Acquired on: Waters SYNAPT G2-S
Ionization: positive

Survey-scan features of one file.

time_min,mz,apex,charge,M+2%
11.87,855.683,6.5e2,1,-
11.87,815.710,6.1e2,-,-
11.87,628.551,5.9e2,1,-
11.87,816.655,5.6e2,-,-
11.87,817.584,4.9e2,-,-
11.87,301.075,3.9e2,-,-
11.87,722.580,3.3e2,-,-
11.87,177.113,3.0e2,-,-
11.87,788.629,3.0e2,-,-
11.87,692.615,2.9e2,-,-
11.87,684.575,2.9e2,-,-
11.89,626.659,3.8e3,1,16
11.89,663.455,7.8e2,-,-
11.89,706.500,6.2e2,-,-
11.89,813.641,4.1e2,-,-
11.89,556.441,4.0e2,-,-
11.89,818.676,3.9e2,-,-
11.89,859.702,3.8e2,-,-
11.89,414.269,3.8e2,-,-
11.89,698.591,3.7e2,-,-
11.89,583.406,3.6e2,-,-
11.89,895.700,3.5e2,-,-
11.89,920.710,3.4e2,-,-
11.89,795.607,3.0e2,-,-
11.89,863.628,2.9e2,-,-
11.89,719.558,2.8e2,-,-
11.91,869.689,7.7e2,-,-
11.91,850.782,6.0e2,-,-
11.91,863.787,3.6e2,-,-
11.91,668.543,3.5e2,-,-
11.91,833.689,3.5e2,-,-
11.91,879.740,3.0e2,-,-
11.93,818.631,9.1e2,-,-
11.93,952.729,4.7e2,-,-
11.93,706.506,4.4e2,-,-
11.93,914.675,3.9e2,-,-
11.93,792.616,3.3e2,-,-
11.94,649.481,9.5e2,1,-
11.94,803.648,7.9e2,-,-
11.94,841.723,4.0e2,1,-
11.94,944.739,3.6e2,-,-
11.94,707.500,3.2e2,-,-
11.96,782.570,3.0e3,-,-
11.96,898.781,5.8e2,-,-
11.96,784.574,5.6e2,-,-
11.96,827.707,5.4e2,-,-
11.96,774.610,5.3e2,-,-
11.96,445.260,4.6e2,-,-
11.96,768.713,4.4e2,-,-
11.96,594.368,3.5e2,-,-
11.96,704.550,3.3e2,-,-
11.96,813.701,3.1e2,-,-
11.96,460.194,3.1e2,-,-
11.96,862.789,3.1e2,-,-
11.96,350.255,3.1e2,-,-
11.96,1096.847,3.0e2,-,-
11.96,552.504,2.9e2,-,-
11.98,811.761,5.9e2,-,-
11.98,633.507,5.7e2,1,-
11.98,810.741,5.5e2,-,-
11.98,694.542,4.9e2,-,-
11.98,790.648,3.9e2,-,-
11.98,485.306,3.8e2,-,-
11.98,862.649,3.8e2,-,-
11.98,846.698,3.7e2,-,-
11.98,820.751,3.4e2,-,-
11.98,677.477,3.3e2,-,-
11.98,166.098,3.1e2,-,-
11.98,187.126,3.0e2,-,-
11.99,230.248,1.1e3,-,-
11.99,719.520,8.5e2,-,-
11.99,789.629,5.2e2,-,-
11.99,383.315,3.7e2,-,-
11.99,813.629,3.7e2,-,-
11.99,859.686,3.2e2,-,-
11.99,922.730,3.0e2,-,-
12.01,783.571,1.6e3,-,-
12.01,826.624,7.1e2,-,-
12.01,667.453,5.6e2,-,-
12.01,734.540,4.3e2,-,-
12.01,785.568,3.8e2,-,-
12.01,864.687,3.4e2,-,-
12.01,793.601,3.0e2,-,-
12.03,751.571,1.4e3,-,-
12.03,227.198,8.3e2,-,-
12.03,869.696,7.6e2,-,-
12.03,791.579,5.3e2,-,-
12.03,650.483,5.1e2,-,-
12.03,820.653,3.9e2,-,-
12.03,787.683,3.4e2,-,-
12.03,819.627,3.1e2,-,-
12.03,729.561,3.1e2,-,-
12.03,150.112,3.0e2,-,-
12.03,896.719,3.0e2,-,-
12.05,351.141,3.6e2,-,-
12.05,828.710,3.6e2,-,-
12.05,816.666,3.4e2,-,-
12.05,675.512,3.4e2,-,-
12.05,194.118,2.8e2,-,-
12.06,539.379,6.7e2,1,-
12.06,804.657,5.2e2,-,-
12.06,776.617,4.3e2,-,-
12.06,827.643,4.2e2,-,-
12.08,745.540,4.8e2,-,-
12.08,739.580,4.6e2,-,-
12.08,806.564,4.0e2,1,-
12.08,829.718,3.5e2,-,-
12.08,747.530,3.4e2,-,-
12.08,760.560,3.3e2,-,-
12.08,509.456,3.2e2,-,-
12.08,696.598,3.1e2,-,-
12.08,610.183,3.0e2,-,-
12.10,783.578,1.0e3,-,-
12.10,752.074,9.2e2,2,-
12.10,505.183,9.1e2,1,-
12.10,654.602,6.5e2,-,-
12.10,870.739,5.8e2,-,-
12.10,173.078,4.5e2,-,-
12.10,704.557,4.3e2,-,-
12.10,809.568,4.1e2,-,-
12.10,759.554,4.0e2,-,-
12.10,393.297,3.9e2,-,-
12.10,512.415,3.7e2,-,-
12.10,787.621,3.3e2,-,-
12.10,695.598,3.0e2,-,-
12.10,863.788,2.9e2,-,-
12.10,732.582,2.9e2,-,-
12.10,855.690,2.9e2,-,-
12.10,872.767,2.9e2,1,-
12.13,420.041,1.2e3,-,-
12.13,820.739,9.7e2,1,-
12.13,794.721,9.1e2,-,-
12.13,304.300,8.3e2,-,-
12.13,345.040,8.2e2,-,-
12.13,258.279,8.0e2,-,-
12.13,747.552,7.0e2,-,-
12.13,682.509,7.0e2,-,-
12.13,593.420,6.5e2,-,-
12.13,830.671,6.1e2,-,-
12.13,703.545,5.9e2,-,-
12.13,430.388,5.2e2,-,-
12.13,656.582,5.1e2,-,-
12.13,727.538,4.8e2,-,-
12.13,633.498,4.8e2,-,-
12.13,754.687,4.5e2,-,-
12.13,791.590,4.3e2,-,-
12.13,769.710,4.2e2,-,-
12.13,712.606,4.1e2,-,-
12.13,215.126,4.0e2,-,-
12.13,787.674,3.9e2,-,-
12.13,698.589,3.8e2,-,-
12.13,335.125,3.7e2,-,-
12.13,761.604,3.7e2,-,-
12.13,552.504,3.6e2,-,-
12.13,550.417,3.5e2,-,-
12.13,839.657,3.5e2,-,-
12.13,494.353,3.3e2,-,-
12.13,794.602,3.1e2,-,-
12.13,689.533,3.0e2,-,-
12.13,565.517,3.0e2,-,-
12.13,920.703,3.0e2,-,-
12.13,363.311,3.0e2,-,-
12.14,457.272,1.2e3,-,-
12.14,867.679,4.7e2,-,-
12.14,903.734,3.9e2,-,-
12.14,482.406,3.4e2,-,-
12.14,839.709,3.3e2,-,-
12.14,715.477,3.0e2,-,-
12.14,195.123,3.0e2,-,-
12.14,846.659,2.9e2,-,-
12.14,600.468,2.9e2,-,-
12.16,831.695,4.6e2,-,-
12.16,845.706,4.6e2,-,-
12.16,337.105,4.1e2,-,-
12.16,689.523,3.5e2,-,-
12.16,773.661,3.5e2,1,-
12.16,638.490,3.4e2,-,-
12.16,187.145,3.3e2,-,-
12.16,771.567,3.2e2,-,-
12.18,732.507,8.1e2,-,-
12.18,870.649,5.6e2,-,-
12.18,862.783,4.2e2,-,-
12.18,814.683,3.2e2,-,-
12.18,199.181,3.2e2,-,-
12.18,830.683,3.0e2,-,-
12.18,313.185,3.0e2,-,-
12.19,733.532,9.9e2,-,-
12.19,382.996,7.8e2,-,-
12.19,702.533,4.7e2,-,-
12.19,899.783,4.5e2,-,-
12.19,785.661,3.9e2,-,-
12.19,561.360,3.2e2,-,-
12.21,689.473,9.5e2,-,-
12.21,718.510,5.0e2,-,-
12.21,710.594,4.1e2,-,-
12.21,489.282,4.0e2,-,-
12.21,735.544,3.7e2,-,-
12.21,668.545,3.1e2,-,-
12.23,523.414,8.9e2,-,-
12.23,539.382,8.4e2,-,-
12.23,783.602,6.4e2,-,-
12.23,524.415,5.2e2,-,-
12.23,731.579,4.8e2,-,-
12.23,673.500,3.7e2,-,-
12.23,862.790,3.1e2,-,-
12.23,368.424,2.8e2,-,-
12.25,778.574,1.2e3,-,-
12.25,843.690,1.1e3,-,-
12.25,401.238,1.1e3,-,-
12.25,357.212,8.2e2,-,-
12.25,782.561,7.7e2,-,-
12.25,820.647,5.3e2,-,-
12.25,694.549,4.6e2,-,-
12.25,424.997,4.5e2,-,-
12.25,788.679,3.5e2,-,-
12.25,217.105,3.3e2,-,-
12.25,868.679,3.3e2,-,-
12.25,684.573,3.0e2,-,-
12.26,717.506,9.9e2,-,-
12.26,701.531,6.9e2,-,-
12.26,638.397,4.5e2,-,-
12.26,483.220,4.1e2,-,-
12.26,539.357,3.9e2,-,-
12.26,811.676,3.5e2,-,-
12.28,733.539,7.1e2,-,-
12.28,816.711,4.0e2,-,-
12.28,672.539,3.8e2,-,-
12.28,724.611,3.5e2,-,-
12.28,804.662,3.4e2,-,-
12.28,712.600,3.1e2,-,-
12.28,759.554,2.9e2,-,-
12.30,489.210,9.1e2,-,-
12.30,871.718,6.4e2,-,-
12.30,281.050,5.6e2,-,-
12.30,717.562,5.4e2,-,-
12.30,621.361,5.3e2,-,-
12.30,535.470,5.1e2,-,-
12.30,393.297,4.5e2,-,-
12.30,150.112,3.4e2,-,-
12.30,705.544,3.4e2,-,-
12.30,123.044,3.2e2,-,-
12.30,861.676,3.1e2,-,-
12.30,563.503,2.9e2,-,-
12.31,536.165,3.4e3,1,43
12.31,802.696,4.1e2,-,-
12.31,621.450,3.9e2,-,-
12.31,746.543,3.4e2,-,-
12.31,764.562,3.2e2,-,-
12.31,871.658,3.0e2,-,-
12.31,690.490,2.9e2,-,-
12.33,382.996,8.8e2,-,-
12.33,462.291,6.1e2,-,-
12.33,853.725,4.4e2,-,-
12.33,446.979,3.6e2,-,-
12.33,398.970,3.4e2,-,-
12.33,884.753,3.0e2,-,-
12.35,719.523,6.5e2,-,-
12.35,484.934,5.9e2,-,-
12.35,500.910,5.4e2,-,-
12.35,691.498,4.2e2,-,-
12.35,826.614,4.1e2,-,-
12.35,776.627,3.5e2,-,-
12.35,733.577,3.4e2,-,-
12.35,703.537,3.1e2,-,-
12.37,644.457,1.5e3,-,-
12.37,832.686,8.1e2,-,-
12.37,324.061,6.9e2,-,-
12.37,919.696,5.7e2,-,-
12.37,361.014,5.6e2,-,-
12.37,577.446,5.4e2,-,-
12.37,705.514,5.2e2,-,-
12.37,748.560,4.9e2,-,-
12.37,715.483,4.5e2,-,-
12.37,473.307,4.5e2,-,-
12.37,839.289,4.0e2,-,-
12.37,351.141,3.8e2,-,-
12.37,170.096,3.2e2,-,-
12.37,902.724,2.9e2,-,-
12.39,327.253,1.0e3,-,-
12.39,836.768,9.2e2,1,-
12.39,445.262,8.6e2,-,-
12.39,768.706,8.4e2,-,-
12.39,801.695,8.0e2,-,-
12.39,849.771,7.1e2,-,-
12.39,522.384,7.0e2,-,-
12.39,537.486,6.9e2,-,-
12.39,1052.821,6.6e2,1,-
12.39,818.670,6.6e2,-,-
12.39,440.971,6.4e2,-,-
12.39,809.742,6.2e2,-,-
12.39,826.630,6.0e2,-,-
12.39,856.683,5.8e2,1,-
12.39,895.718,5.7e2,-,-
12.39,824.776,5.3e2,-,-
12.39,846.753,5.2e2,-,-
12.39,792.709,5.0e2,1,-
12.39,677.507,4.9e2,-,-
12.39,740.677,4.4e2,-,-
12.39,905.688,4.0e2,-,-
12.39,816.665,3.9e2,-,-
12.39,665.387,3.7e2,-,-
12.39,835.758,3.6e2,-,-
12.39,570.459,3.5e2,-,-
12.39,823.311,3.4e2,-,-
12.39,765.562,3.3e2,-,-
12.39,876.800,3.2e2,-,-
12.39,458.275,2.9e2,-,-
12.39,250.177,2.9e2,-,-
12.39,189.114,2.8e2,-,-
12.41,774.542,1.8e3,1,36
12.41,661.536,5.4e2,-,-
12.41,335.168,4.6e2,-,-
12.41,743.521,4.2e2,-,-
12.41,712.610,3.8e2,-,-
12.41,388.395,2.9e2,-,-
12.41,727.552,2.9e2,-,-
12.41,785.575,2.9e2,-,-
12.41,121.040,2.9e2,-,-
12.41,854.734,2.8e2,-,-
12.43,891.665,7.2e2,-,-
12.43,841.675,7.1e2,-,-
12.43,779.578,5.7e2,-,-
12.43,815.640,5.1e2,-,-
12.43,856.721,4.5e2,1,-
12.43,700.570,4.4e2,-,-
12.43,871.742,3.6e2,-,-
12.43,421.044,3.1e2,-,-
12.43,841.723,3.0e2,-,-
12.43,865.676,3.0e2,-,-
12.43,863.782,2.9e2,-,-
12.45,845.695,8.0e2,1,-
12.45,780.580,5.2e2,-,-
12.45,291.141,4.1e2,-,-
12.45,578.338,3.4e2,-,-
12.45,744.545,3.3e2,-,-
12.45,775.583,3.3e2,-,-
12.45,694.540,3.1e2,-,-
12.45,659.417,3.1e2,-,-
12.45,187.144,2.9e2,-,-
12.46,506.316,6.8e2,-,-
12.46,827.708,6.5e2,-,-
12.46,837.774,4.8e2,-,-
12.46,556.441,4.7e2,-,-
12.46,462.952,4.6e2,-,-
12.46,895.707,4.3e2,-,-
12.46,789.643,4.2e2,-,-
12.46,813.634,3.9e2,-,-
12.46,280.097,3.8e2,-,-
12.48,781.094,7.0e2,-,-
12.48,677.516,6.0e2,-,-
12.48,782.727,5.7e2,-,-
12.48,734.532,4.4e2,-,-
12.48,809.732,4.3e2,-,-
12.48,309.279,3.6e2,-,-
12.48,859.707,3.5e2,-,-
12.48,827.622,3.4e2,-,-
12.48,787.621,2.9e2,-,-
12.50,813.693,5.5e2,-,-
12.50,706.513,4.0e2,-,-
12.50,804.652,3.8e2,-,-
12.50,754.691,3.7e2,-,-
12.50,728.602,3.5e2,-,-
12.50,828.644,3.2e2,-,-
12.50,806.568,3.0e2,-,-
12.50,484.253,2.9e2,-,-
12.50,312.363,2.9e2,-,-
12.51,770.559,5.6e2,-,-
12.51,843.705,4.8e2,-,-
12.51,577.517,4.3e2,-,-
12.51,748.530,4.0e2,-,-
12.51,598.626,3.4e2,-,-
12.51,917.698,3.3e2,-,-
12.51,774.577,3.2e2,-,-
12.51,899.773,3.1e2,-,-
12.51,896.720,2.8e2,-,-
12.53,829.672,8.4e2,-,-
12.53,493.350,8.1e2,-,-
12.53,733.513,6.2e2,-,-
12.53,919.710,5.8e2,-,-
12.53,795.724,5.5e2,-,-
12.53,870.700,4.8e2,-,-
12.53,799.680,4.6e2,-,-
12.53,842.717,4.2e2,-,-
12.53,549.487,4.2e2,-,-
12.53,870.721,3.4e2,-,-
12.53,313.185,3.4e2,-,-
12.53,845.661,3.3e2,-,-
12.53,714.589,3.1e2,-,-
12.55,780.591,8.5e2,1,-
12.55,824.762,5.6e2,-,-
12.55,792.673,4.3e2,-,-
12.55,539.373,3.7e2,-,-
12.55,820.644,3.4e2,-,-
12.55,720.519,3.1e2,-,-
12.55,1085.808,3.0e2,-,-
12.57,367.022,6.6e2,-,-
12.57,715.487,5.7e2,-,-
12.57,815.664,4.2e2,-,-
12.57,772.611,4.0e2,-,-
12.57,658.509,3.6e2,-,-
